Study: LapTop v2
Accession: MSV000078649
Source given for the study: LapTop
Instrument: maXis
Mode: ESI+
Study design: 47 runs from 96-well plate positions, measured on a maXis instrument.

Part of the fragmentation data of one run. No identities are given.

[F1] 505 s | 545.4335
[
#1 543.3140,3
#2 321.1970,3
#3 289.1818,7
#4 275.1574,4
#5 263.1611,4
#6 262.1496,39
#7 261.1467,100
#8 261.0063,3
#9 249.1645,3
#10 246.2280,2
#11 163.1338,4
#12 163.1113,3
#13 146.0958,2
#14 145.0976,5
#15 140.9997,3
#16 135.0056,2
#17 134.9663,3
#18 130.0753,3
#19 121.1058,3
#20 120.0620,3
#21 105.0697,3
#22 69.0796,3
]

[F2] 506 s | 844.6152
[
#1 843.0880,37
#2 842.6195,100
#3 842.0441,38
#4 841.5758,34
#5 807.2625,36
#6 804.1917,33
#7 777.5672,46
#8 601.4475,43
#9 587.3590,54
#10 585.3294,40
#11 573.3417,62
#12 499.2866,38
#13 425.1928,35
#14 359.1454,36
#15 321.1326,40
#16 293.1409,33
#17 226.9518,39
#18 215.1511,33
#19 163.0728,34
#20 158.9748,56
#21 110.0350,38
#22 65.0815,33
]

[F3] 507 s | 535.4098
[
#1 533.3819,100
#2 532.4527,32
#3 531.2740,41
#4 507.4020,36
#5 486.0100,45
#6 469.3743,33
#7 454.9450,38
#8 431.3246,37
#9 406.3270,40
#10 319.1794,32
#11 290.0982,33
#12 281.9227,36
#13 277.2057,40
#14 277.1798,78
#15 263.1651,32
#16 250.1471,47
#17 231.1358,46
#18 227.0874,48
#19 226.2222,50
#20 175.0898,37
#21 158.9648,39
#22 111.0763,40
]

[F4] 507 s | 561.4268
[
#1 559.5123,32
#2 559.3998,100
#3 557.4092,21
#4 507.4871,20
#5 493.4030,21
#6 473.3969,20
#7 448.4575,21
#8 421.0246,24
#9 387.3373,20
#10 383.3906,19
#11 305.1668,48
#12 303.1705,27
#13 302.1949,23
#14 278.1457,28
#15 275.1247,19
#16 250.2415,27
#17 250.1188,25
#18 249.1078,20
#19 218.8741,30
#20 182.9921,25
#21 158.9648,22
#22 50.9030,22
]

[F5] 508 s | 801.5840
[
#1 799.5307,100
#2 797.5488,45
#3 778.2046,45
#4 759.5292,48
#5 660.5052,47
#6 588.7332,45
#7 561.4111,45
#8 547.3598,50
#9 546.3450,49
#10 545.3156,68
#11 543.3213,53
#12 519.2921,82
#13 517.2847,52
#14 507.1153,49
#15 485.2808,52
#16 335.1776,58
#17 279.1714,67
#18 238.1479,46
#19 226.9567,86
#20 195.0642,49
#21 158.9615,52
#22 135.0079,73
]

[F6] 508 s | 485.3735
[
#1 429.1714,19
#2 415.3315,15
#3 303.1775,18
#4 271.9030,20
#5 243.1391,24
#6 202.0904,24
#7 201.8208,10
#8 201.0890,100
#9 199.8594,9
#10 164.0978,17
#11 150.8571,22
#12 127.8500,15
]

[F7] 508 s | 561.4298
[
#1 559.5173,66
#2 559.3981,96
#3 559.3198,35
#4 559.2775,36
#5 513.8864,36
#6 503.3696,42
#7 463.3735,34
#8 350.3936,36
#9 312.2856,48
#10 307.2318,36
#11 305.1708,68
#12 277.1436,60
#13 275.1241,100
#14 273.1340,33
#15 266.9773,36
#16 233.1173,36
#17 227.2463,34
#18 203.9083,38
#19 194.2070,36
#20 193.1028,36
#21 144.1004,37
#22 119.0899,51
]

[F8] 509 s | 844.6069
[
#1 842.5880,87
#2 842.5402,47
#3 842.1988,30
#4 841.5767,100
#5 841.2365,39
#6 840.5459,34
#7 836.7090,32
#8 706.4678,43
#9 688.4878,27
#10 664.4618,30
#11 639.4189,26
#12 606.4130,28
#13 586.3644,27
#14 487.3147,32
#15 383.0987,26
#16 365.1360,27
#17 362.9330,32
#18 303.1706,37
#19 294.9362,26
#20 265.9605,26
#21 134.0898,26
#22 129.9905,26
]

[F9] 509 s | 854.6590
[
#1 852.6039,72
#2 851.6010,68
#3 837.5663,48
#4 802.8050,53
#5 683.4908,49
#6 634.4770,50
#7 615.8221,50
#8 601.3435,100
#9 576.4171,70
#10 569.3157,50
#11 501.2874,85
#12 399.2382,49
#13 383.4218,47
#14 281.0953,51
#15 278.9818,48
#16 243.9522,47
#17 226.9496,58
#18 220.0614,52
#19 216.9264,48
#20 158.9663,70
#21 131.0173,55
#22 60.9569,48
]

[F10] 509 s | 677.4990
[
#1 677.4926,100
#2 675.4767,86
#3 674.5289,27
#4 674.4645,60
#5 673.4642,20
#6 640.4354,26
#7 471.3274,14
#8 447.3212,14
#9 419.2334,33
#10 418.2249,28
#11 417.2247,19
#12 394.2127,14
#13 361.2233,21
#14 296.1653,17
#15 270.9834,16
#16 264.0901,14
#17 205.0970,18
#18 201.0860,14
#19 198.0026,14
#20 174.1516,16
#21 102.8934,14
#22 60.0582,15
]

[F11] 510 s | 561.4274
[
#1 559.4217,37
#2 559.3870,100
#3 558.4171,44
#4 447.2875,21
#5 434.3571,21
#6 309.1973,20
#7 305.1766,23
#8 293.1409,20
#9 283.7789,19
#10 279.1512,43
#11 277.1414,28
#12 275.1267,58
#13 274.1505,40
#14 271.0805,21
#15 265.1802,20
#16 264.7529,20
#17 249.1044,19
#18 211.1588,21
#19 205.0856,23
#20 178.0891,24
#21 131.0697,20
#22 49.9484,25
]

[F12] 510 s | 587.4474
[
#1 585.4770,23
#2 585.4165,19
#3 405.2975,8
#4 397.3482,7
#5 329.2046,7
#6 318.1725,14
#7 317.2134,8
#8 317.1715,100
#9 315.1638,11
#10 308.1875,7
#11 307.1872,13
#12 303.1639,8
#13 301.1377,11
#14 277.1411,8
#15 235.1286,9
#16 221.1335,7
#17 140.1155,7
#18 130.9809,7
#19 125.0570,7
#20 124.1247,8
#21 122.0926,9
#22 111.0784,7
]

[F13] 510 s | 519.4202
[
#1 517.4222,17
#2 517.3845,44
#3 516.3010,12
#4 449.3464,13
#5 323.7145,15
#6 319.2398,12
#7 293.1341,10
#8 270.2299,13
#9 236.1303,12
#10 235.1324,100
#11 233.1130,11
#12 222.8965,13
#13 221.9267,14
#14 217.1178,12
#15 205.0884,14
#16 195.0976,12
#17 159.0851,21
#18 150.9402,14
#19 133.0991,12
#20 129.9859,11
#21 105.0366,11
#22 87.0933,12
]

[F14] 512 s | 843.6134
[
#1 841.8094,29
#2 841.7232,30
#3 841.6116,100
#4 841.5643,66
#5 840.6128,38
#6 839.5770,44
#7 819.5235,28
#8 808.5618,28
#9 777.5462,41
#10 695.7047,28
#11 608.0541,27
#12 587.3584,39
#13 430.9159,42
#14 362.9261,42
#15 323.1706,29
#16 265.9665,39
#17 259.1974,29
#18 252.9729,29
#19 243.9489,30
#20 226.9444,54
#21 158.9621,32
#22 90.9772,27
]

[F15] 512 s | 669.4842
[
#1 667.7809,64
#2 667.4702,97
#3 667.1190,76
#4 666.4876,42
#5 665.5353,34
#6 665.4937,34
#7 648.1036,33
#8 634.4385,34
#9 622.6508,42
#10 445.3547,33
#11 418.2299,42
#12 417.2268,44
#13 389.2313,35
#14 385.1944,50
#15 362.9260,35
#16 361.2331,39
#17 350.2184,43
#18 345.4083,33
#19 325.2072,33
#20 302.1948,36
#21 226.9477,100
#22 129.9867,33
]

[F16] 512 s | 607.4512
[
#1 605.5386,26
#2 605.4404,100
#3 604.4303,43
#4 533.6600,21
#5 503.4139,22
#6 501.3992,22
#7 464.9671,17
#8 453.3090,18
#9 420.3474,18
#10 366.1449,17
#11 347.2406,17
#12 335.2102,19
#13 307.1863,17
#14 268.9694,21
#15 266.2531,17
#16 261.1798,16
#17 256.2285,17
#18 226.9590,22
#19 197.0814,41
#20 158.9662,26
#21 129.9895,19
#22 112.0571,22
]

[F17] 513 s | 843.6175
[
#1 841.9817,26
#2 841.5850,100
#3 840.5949,38
#4 839.5588,40
#5 831.2873,30
#6 830.8115,34
#7 825.5408,27
#8 821.8766,27
#9 774.1321,29
#10 762.4742,26
#11 701.5498,25
#12 651.3984,25
#13 650.0795,25
#14 629.4423,38
#15 433.1021,25
#16 337.1014,25
#17 294.9515,30
#18 265.9686,36
#19 227.9752,25
#20 226.9505,78
#21 173.1531,25
#22 54.9517,25
]

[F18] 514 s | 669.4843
[
#1 667.5265,75
#2 667.1351,76
#3 666.4838,98
#4 651.9470,64
#5 647.1272,61
#6 622.5171,69
#7 554.6782,63
#8 535.4322,91
#9 448.2553,64
#10 417.2310,100
#11 401.2223,97
#12 387.2278,82
#13 375.2111,78
#14 362.9151,66
#15 359.1732,87
#16 315.1456,83
#17 312.3014,60
#18 311.2902,96
#19 265.9605,96
#20 226.9513,84
#21 197.9726,76
#22 158.9578,85
]

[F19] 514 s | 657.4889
[
#1 655.4803,12
#2 654.9400,7
#3 654.4415,16
#4 633.1052,5
#5 626.4877,4
#6 623.4999,4
#7 589.4362,7
#8 562.3998,5
#9 525.8655,4
#10 501.4262,5
#11 459.4479,4
#12 404.2333,4
#13 403.2422,7
#14 402.2324,21
#15 401.2287,100
#16 399.2139,10
#17 379.3170,4
#18 359.2424,5
#19 348.1711,4
#20 317.1706,7
#21 283.3000,4
#22 219.0595,4
]

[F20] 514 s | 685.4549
[
#1 683.4688,34
#2 681.4543,14
#3 659.2383,19
#4 628.4903,13
#5 619.5096,16
#6 619.4283,23
#7 564.2925,17
#8 453.2923,14
#9 431.2715,13
#10 431.2354,13
#11 429.2610,31
#12 429.0396,13
#13 427.2345,17
#14 403.2420,33
#15 402.2233,33
#16 401.2286,100
#17 399.2907,15
#18 315.1527,16
#19 226.9568,14
#20 159.0124,13
#21 135.1327,15
#22 129.9995,14
]

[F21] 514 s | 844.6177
[
#1 842.5632,100
#2 842.3003,50
#3 841.5623,74
#4 840.5905,45
#5 825.9869,42
#6 810.5145,45
#7 775.5897,47
#8 712.2780,48
#9 619.4598,52
#10 577.4488,52
#11 448.2553,48
#12 411.3653,43
#13 401.2402,43
#14 367.1693,47
#15 297.2340,47
#16 291.2136,49
#17 265.9559,70
#18 251.1294,62
#19 226.9544,72
#20 205.1226,42
#21 153.0929,47
#22 126.1111,45
]

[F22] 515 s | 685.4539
[
#1 683.4891,33
#2 682.5835,40
#3 681.8278,24
#4 681.4644,26
#5 619.4352,38
#6 617.7034,24
#7 429.2604,51
#8 417.2296,24
#9 404.2479,23
#10 403.2421,63
#11 402.2351,53
#12 401.2298,100
#13 388.2496,25
#14 346.2205,33
#15 311.2145,29
#16 275.0879,22
#17 263.1600,21
#18 255.1601,24
#19 241.1709,21
#20 209.0784,31
#21 197.1114,21
#22 157.1048,24
]

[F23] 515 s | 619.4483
[
#1 617.5668,21
#2 617.4399,100
#3 617.1599,22
#4 616.4235,23
#5 563.9049,19
#6 562.2722,18
#7 484.0302,21
#8 443.3006,19
#9 395.3702,19
#10 367.2721,19
#11 367.0892,22
#12 362.2360,18
#13 361.1953,21
#14 346.2071,23
#15 345.2050,21
#16 333.2035,29
#17 333.1706,31
#18 307.1898,18
#19 265.1380,26
#20 233.1111,19
#21 226.9544,37
#22 209.0791,73
]

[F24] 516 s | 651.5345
[
#1 649.5192,39
#2 649.4760,100
#3 648.8024,33
#4 648.4831,74
#5 648.1238,30
#6 647.9619,31
#7 647.4962,33
#8 632.4396,33
#9 559.3948,30
#10 401.2302,27
#11 395.2773,35
#12 360.6708,28
#13 350.1998,41
#14 313.2878,34
#15 313.2198,27
#16 241.1099,31
#17 239.0983,28
#18 233.0899,33
#19 226.9451,44
#20 225.1287,31
#21 215.1478,27
#22 153.1272,27
]

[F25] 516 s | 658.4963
[
#1 656.9821,7
#2 656.4901,14
#3 655.9448,7
#4 655.4511,18
#5 654.9459,11
#6 654.4526,11
#7 593.4382,8
#8 495.2495,7
#9 412.3633,10
#10 411.3481,8
#11 403.2334,18
#12 402.2318,46
#13 401.2289,100
#14 400.2144,7
#15 375.2177,11
#16 372.2404,7
#17 349.1549,8
#18 322.9634,6
#19 284.0066,6
#20 252.8813,6
#21 195.0000,6
#22 173.1572,10
]

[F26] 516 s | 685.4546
[
#1 683.4700,24
#2 682.8005,26
#3 682.6694,26
#4 654.9392,37
#5 619.4241,43
#6 617.4965,27
#7 615.4728,36
#8 430.2758,36
#9 429.2521,33
#10 427.2290,30
#11 417.2329,28
#12 405.2197,25
#13 403.2459,100
#14 403.1967,30
#15 402.2346,50
#16 401.2294,92
#17 399.2155,50
#18 343.2202,31
#19 329.1901,50
#20 249.1122,27
#21 231.1026,24
#22 162.0991,30
]

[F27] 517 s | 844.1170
[
#1 842.6011,100
#2 841.8740,36
#3 841.5590,74
#4 821.5633,31
#5 798.0226,39
#6 780.5750,61
#7 686.8116,39
#8 669.4819,37
#9 549.2538,38
#10 543.3741,31
#11 503.3857,31
#12 498.8911,34
#13 388.7553,34
#14 366.1349,45
#15 351.2054,32
#16 317.2354,32
#17 265.9672,84
#18 259.1722,37
#19 249.1573,32
#20 226.9565,41
#21 178.1793,32
#22 158.9669,32
]

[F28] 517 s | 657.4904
[
#1 655.4650,13
#2 654.9452,6
#3 654.4402,22
#4 635.0981,4
#5 593.4287,4
#6 503.3516,4
#7 445.3029,5
#8 411.3657,5
#9 403.2358,11
#10 402.2317,33
#11 401.2307,100
#12 399.2139,6
#13 391.2492,4
#14 381.2132,4
#15 375.2102,7
#16 371.2391,6
#17 317.1723,10
#18 226.9456,4
#19 177.0926,5
#20 173.1553,10
#21 157.0998,4
#22 110.1059,4
]

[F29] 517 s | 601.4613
[
#1 599.4211,19
#2 557.3320,6
#3 541.4752,6
#4 525.3456,8
#5 345.2060,9
#6 322.2527,6
#7 320.1904,7
#8 319.1777,9
#9 318.1744,45
#10 318.1144,5
#11 317.2318,7
#12 317.1732,100
#13 316.2762,6
#14 315.1570,25
#15 287.1724,6
#16 261.1124,5
#17 220.0584,6
#18 158.9622,6
#19 150.9401,6
#20 129.9891,12
#21 121.8312,5
#22 109.0692,7
]

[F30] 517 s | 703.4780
[
#1 701.4954,100
#2 701.4128,14
#3 700.9969,8
#4 700.4832,7
#5 673.9464,9
#6 670.9637,18
#7 670.4649,20
#8 669.9649,71
#9 669.4647,69
#10 668.9575,8
#11 663.4472,19
#12 660.4693,8
#13 658.4216,7
#14 631.4500,7
#15 498.8914,8
#16 449.2800,7
#17 430.9129,21
#18 417.2236,18
#19 383.8969,8
#20 362.9240,21
#21 226.9503,47
#22 158.9612,19
]
